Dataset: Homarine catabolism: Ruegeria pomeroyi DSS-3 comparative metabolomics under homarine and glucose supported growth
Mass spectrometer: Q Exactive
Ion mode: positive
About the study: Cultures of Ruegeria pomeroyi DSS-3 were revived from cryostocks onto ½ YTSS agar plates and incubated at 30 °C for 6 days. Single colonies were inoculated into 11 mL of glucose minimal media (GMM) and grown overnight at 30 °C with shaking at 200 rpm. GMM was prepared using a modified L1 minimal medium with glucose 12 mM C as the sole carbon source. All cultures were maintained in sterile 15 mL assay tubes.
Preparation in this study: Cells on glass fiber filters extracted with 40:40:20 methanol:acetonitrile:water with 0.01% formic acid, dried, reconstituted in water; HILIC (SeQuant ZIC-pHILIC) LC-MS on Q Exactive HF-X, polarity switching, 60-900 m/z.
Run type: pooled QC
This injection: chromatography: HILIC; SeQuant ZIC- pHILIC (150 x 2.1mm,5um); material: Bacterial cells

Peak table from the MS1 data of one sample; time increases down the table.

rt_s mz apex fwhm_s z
744 206.967 3.4e4 11 -
744 178.058 1.4e4 24 -
744 358.996 1.3e4 5 -
744 268.970 1.3e4 11 -
745 212.975 3.9e4 10 -
747 478.865 3.5e4 55 1
747 338.870 2.5e4 76 -
748 299.121 1.0e5 12 1
748 60.067 2.3e4 7 -
749 321.103 3.6e4 11 -
750 62.982 9.5e4 34 -
750 353.906 1.6e4 42 -
752 416.847 2.7e4 104 -
753 360.324 1.8e4 30 -
756 60.067 2.1e4 10 -
758 180.087 2.5e4 13 -
759 156.991 2.3e4 5 -
760 399.144 1.1e5 20 -
761 731.302 3.0e4 10 -
761 435.104 1.6e4 13 -
762 393.120 9.2e4 13 -
762 461.128 5.6e4 14 -
762 143.154 1.7e4 123 -
762 477.103 1.4e4 13 -
762 97.084 1.4e4 55 -
763 399.128 7.0e4 14 -
763 371.187 4.0e4 13 -
763 434.137 2.7e4 13 -
764 483.110 2.5e4 15 -
764 588.234 2.2e4 14 -
764 433.103 1.4e4 15 -
765 60.067 2.1e4 11 -
767 86.061 1.1e5 77 -
767 324.059 2.5e4 10 -
767 400.148 1.9e4 18 -
767 291.119 1.8e4 10 -
772 140.037 2.3e4 21 -
772 194.967 1.3e4 6 -
773 178.993 9.1e4 11 -
773 428.037 3.1e4 22 -
773 60.067 2.5e4 6 -
773 200.975 2.5e4 12 -
773 242.223 1.7e4 36 -
775 506.099 3.7e4 16 -
775 283.019 1.5e4 25 -
778 484.117 9.6e4 14 1
778 356.880 6.4e4 109 -
778 528.080 1.5e4 17 -
779 60.067 2.0e4 5 -
779 438.829 1.8e4 74 -
780 198.965 2.6e4 8 -
781 106.053 2.1e4 16 -
781 322.910 1.9e4 88 -
782 399.891 2.3e4 62 -
783 427.095 1.9e4 21 -
783 357.880 1.5e4 88 -
784 316.954 1.9e4 55 -
784 60.067 1.9e4 6 -
786 138.091 6.4e4 28 -
787 107.967 1.9e4 92 -
787 313.029 1.6e4 12 -
788 279.903 2.5e4 60 -
789 219.005 1.6e4 7 -
789 165.068 1.6e4 20 -
791 400.887 7.9e4 113 -
791 382.877 1.7e4 123 -
792 378.862 2.9e4 66 -
792 315.920 2.8e4 60 -
792 300.977 1.6e4 67 -
792 372.854 1.4e4 77 -
793 275.928 2.4e4 83 -
793 106.972 1.3e4 48 -
794 240.918 3.7e4 66 -
794 250.892 1.7e4 49 -
794 375.887 1.6e4 64 -
795 140.959 5.4e4 83 -
795 78.956 5.3e4 83 -
795 202.922 4.1e4 56 -
795 184.920 2.0e4 33 -
795 148.112 1.5e4 131 -
796 218.936 7.3e4 88 -
796 168.946 5.0e4 58 -
796 316.859 1.6e4 73 -
796 256.892 1.3e4 54 -
797 300.885 4.4e4 65 -
798 401.887 2.2e4 50 -
799 234.910 1.7e4 65 -
799 156.138 1.4e4 102 -
800 234.918 3.9e4 54 -
801 280.900 2.0e4 84 -
801 268.893 1.6e4 47 -
803 294.877 3.0e4 67 -
803 141.051 2.1e4 111 -
803 358.877 1.3e4 61 -
804 452.881 1.9e4 66 -
804 122.007 1.4e4 66 -
807 203.956 3.9e4 61 -
808 140.021 2.3e4 133 -
809 391.032 8.2e4 14 1
809 160.901 1.6e4 59 -
